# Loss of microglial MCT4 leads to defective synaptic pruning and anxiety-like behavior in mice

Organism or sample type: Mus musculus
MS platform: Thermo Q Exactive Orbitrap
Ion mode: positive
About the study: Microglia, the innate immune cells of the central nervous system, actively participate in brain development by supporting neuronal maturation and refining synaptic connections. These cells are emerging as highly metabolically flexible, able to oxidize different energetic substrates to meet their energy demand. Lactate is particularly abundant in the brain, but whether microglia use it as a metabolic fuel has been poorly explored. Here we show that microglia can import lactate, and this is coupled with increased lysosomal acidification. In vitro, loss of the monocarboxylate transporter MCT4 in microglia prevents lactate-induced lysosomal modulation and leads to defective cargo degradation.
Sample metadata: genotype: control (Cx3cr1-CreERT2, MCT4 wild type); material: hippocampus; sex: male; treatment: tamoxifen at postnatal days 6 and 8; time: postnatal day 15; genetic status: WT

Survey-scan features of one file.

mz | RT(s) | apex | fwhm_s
231.971 | 280 | 3.6e4 | 8
82.019 | 280 | 3.4e4 | 2
116.966 | 280 | 3.4e4 | 15
124.087 | 280 | 3.4e4 | 20
326.920 | 280 | 3.3e4 | 3
126.028 | 280 | 3.2e4 | 13
197.117 | 280 | 2.8e4 | 2
131.980 | 280 | 4.3e4 | 6
316.915 | 280 | 3.4e4 | 11
163.965 | 280 | 3.2e4 | 12
225.132 | 280 | 2.9e4 | 5
263.900 | 280 | 2.5e4 | 4
88.953 | 280 | 3.6e4 | 15
143.981 | 280 | 3.3e4 | 20
73.532 | 280 | 3.0e4 | 4
151.983 | 280 | 2.9e4 | 3
111.055 | 280 | 2.8e4 | 8
153.956 | 281 | 5.2e4 | 21
131.969 | 281 | 4.1e4 | 3
130.050 | 281 | 4.1e4 | 28
112.510 | 281 | 3.5e4 | 5
253.910 | 281 | 3.2e4 | 14
138.055 | 281 | 2.8e4 | 12
350.892 | 281 | 2.5e4 | 4
131.997 | 281 | 3.9e4 | 8
158.154 | 281 | 3.3e4 | 9
115.050 | 281 | 2.7e4 | 3
199.170 | 282 | 3.1e4 | 13
87.092 | 282 | 4.0e4 | 6
211.132 | 282 | 3.6e4 | 5
90.008 | 283 | 1.4e5 | 4
153.128 | 283 | 4.0e4 | 22
225.996 | 283 | 3.7e4 | 3
184.969 | 283 | 2.9e4 | 7
94.521 | 283 | 2.9e4 | 2
83.063 | 284 | 5.0e4 | 9
141.965 | 284 | 4.8e4 | 8
100.030 | 284 | 3.4e4 | 4
94.547 | 284 | 3.4e4 | 2
197.117 | 284 | 3.2e4 | 2
87.055 | 284 | 2.8e4 | 3
97.008 | 284 | 2.4e4 | 4
127.039 | 284 | 3.2e4 | 19
213.979 | 284 | 2.5e4 | 3
106.963 | 284 | 3.8e4 | 17
131.534 | 284 | 3.5e4 | 4
141.994 | 284 | 3.2e4 | 3
226.016 | 284 | 2.8e4 | 4
173.079 | 285 | 3.7e4 | 3
150.996 | 285 | 2.7e4 | 2
86.007 | 285 | 4.2e4 | 8
157.123 | 285 | 4.1e4 | 35
136.076 | 285 | 3.2e4 | 5
209.154 | 285 | 2.8e4 | 3
113.960 | 285 | 1.4e5 | 11
154.984 | 285 | 1.1e5 | 5
110.016 | 285 | 1.0e5 | 5
182.977 | 285 | 9.6e4 | 13
141.953 | 285 | 6.3e4 | 7
143.959 | 285 | 6.2e4 | 31
131.970 | 285 | 4.5e4 | 4
98.961 | 285 | 4.1e4 | 8
148.061 | 285 | 3.7e4 | 18
249.970 | 285 | 3.7e4 | 8
227.128 | 285 | 3.6e4 | 12
112.510 | 285 | 3.5e4 | 4
138.991 | 285 | 3.4e4 | 14
140.952 | 285 | 3.3e4 | 2
128.971 | 285 | 3.0e4 | 4
142.027 | 285 | 3.0e4 | 4
286.855 | 285 | 2.9e4 | 3
183.982 | 286 | 4.3e4 | 14
316.915 | 286 | 3.4e4 | 3
318.908 | 286 | 2.9e4 | 5
156.995 | 286 | 2.7e4 | 2
136.048 | 286 | 2.6e4 | 3
97.029 | 286 | 4.7e4 | 32
197.154 | 286 | 3.6e4 | 8
85.029 | 286 | 3.6e4 | 25
153.033 | 286 | 2.8e4 | 2
185.154 | 286 | 2.7e4 | 5
135.117 | 287 | 3.5e4 | 8
131.997 | 287 | 3.4e4 | 5
275.938 | 287 | 3.1e4 | 8
137.000 | 287 | 2.8e4 | 3
131.979 | 287 | 3.8e4 | 5
112.956 | 287 | 3.0e4 | 3
104.107 | 288 | 7.0e4 | 2
119.037 | 288 | 5.2e4 | 5
154.999 | 288 | 3.9e4 | 15
113.036 | 288 | 3.4e4 | 3
286.855 | 288 | 3.3e4 | 7
159.102 | 288 | 3.2e4 | 4
126.028 | 288 | 2.8e4 | 2
145.954 | 288 | 2.7e4 | 4
113.969 | 288 | 8.1e4 | 7
161.974 | 288 | 3.2e4 | 4
138.055 | 288 | 3.5e4 | 7
189.980 | 288 | 3.1e4 | 4
272.919 | 289 | 3.1e4 | 2
133.927 | 289 | 3.0e4 | 5
130.982 | 289 | 3.0e4 | 10
106.029 | 289 | 2.8e4 | 3
98.509 | 289 | 1.1e5 | 11
154.984 | 289 | 1.1e5 | 8
110.017 | 289 | 1.0e5 | 7
133.975 | 289 | 9.6e4 | 5
131.969 | 289 | 4.8e4 | 6
87.055 | 289 | 3.7e4 | 4
434.852 | 289 | 3.4e4 | 8
110.009 | 289 | 3.1e4 | 2
160.966 | 289 | 2.7e4 | 3
199.001 | 289 | 2.7e4 | 3
67.510 | 290 | 3.5e4 | 4
211.132 | 290 | 3.5e4 | 6
116.966 | 290 | 3.2e4 | 7
106.963 | 290 | 3.2e4 | 12
132.066 | 290 | 2.6e4 | 2
94.547 | 290 | 2.6e4 | 3
98.516 | 290 | 9.0e4 | 4
190.979 | 290 | 3.3e4 | 12
141.051 | 290 | 2.8e4 | 9
111.023 | 291 | 4.0e4 | 1
227.164 | 291 | 3.4e4 | 3
234.170 | 291 | 2.9e4 | 2
151.112 | 291 | 2.9e4 | 3
151.983 | 291 | 2.8e4 | 2
339.861 | 291 | 2.8e4 | 3
195.100 | 292 | 4.0e4 | 3
129.959 | 292 | 3.7e4 | 10
173.079 | 292 | 3.6e4 | 5
113.096 | 292 | 2.9e4 | 4
77.001 | 292 | 3.4e4 | 3
113.960 | 292 | 1.2e5 | 10
444.808 | 292 | 3.1e4 | 4
326.920 | 292 | 3.0e4 | 3
350.058 | 292 | 2.8e4 | 4
269.921 | 293 | 3.9e4 | 3
183.138 | 293 | 3.8e4 | 25
296.971 | 293 | 3.4e4 | 5
141.965 | 293 | 4.7e4 | 3
119.037 | 293 | 3.6e4 | 5
211.169 | 293 | 3.6e4 | 12
231.971 | 293 | 3.5e4 | 10
249.970 | 293 | 3.4e4 | 5
133.927 | 293 | 3.3e4 | 7
131.534 | 293 | 4.4e4 | 9
138.991 | 293 | 4.1e4 | 8
183.982 | 294 | 4.9e4 | 3
141.051 | 294 | 3.3e4 | 3
112.021 | 294 | 3.1e4 | 3
142.027 | 294 | 2.8e4 | 2
215.016 | 294 | 4.0e4 | 9
212.001 | 294 | 3.7e4 | 19
118.984 | 294 | 3.0e4 | 2
128.971 | 295 | 3.2e4 | 9
188.458 | 295 | 3.5e4 | 4
144.066 | 295 | 2.8e4 | 6
100.513 | 295 | 2.5e4 | 3
303.059 | 296 | 3.8e4 | 3
302.897 | 296 | 3.2e4 | 4
136.048 | 296 | 3.1e4 | 2
112.972 | 296 | 2.6e4 | 5
275.960 | 296 | 2.6e4 | 2
102.128 | 296 | 2.5e4 | 2
150.996 | 296 | 2.5e4 | 2
180.045 | 296 | 3.4e4 | 6
72.045 | 296 | 3.2e4 | 3
100.030 | 296 | 3.0e4 | 3
140.002 | 296 | 2.8e4 | 3
111.541 | 296 | 1.4e5 | 13
131.970 | 296 | 4.9e4 | 2
131.979 | 296 | 4.8e4 | 3
273.955 | 296 | 4.1e4 | 5
227.128 | 296 | 3.9e4 | 4
153.956 | 296 | 2.9e4 | 4
125.038 | 296 | 2.5e4 | 4
130.492 | 297 | 3.1e4 | 3
296.971 | 297 | 2.7e4 | 2
116.107 | 298 | 2.5e4 | 3
141.994 | 299 | 3.0e4 | 3
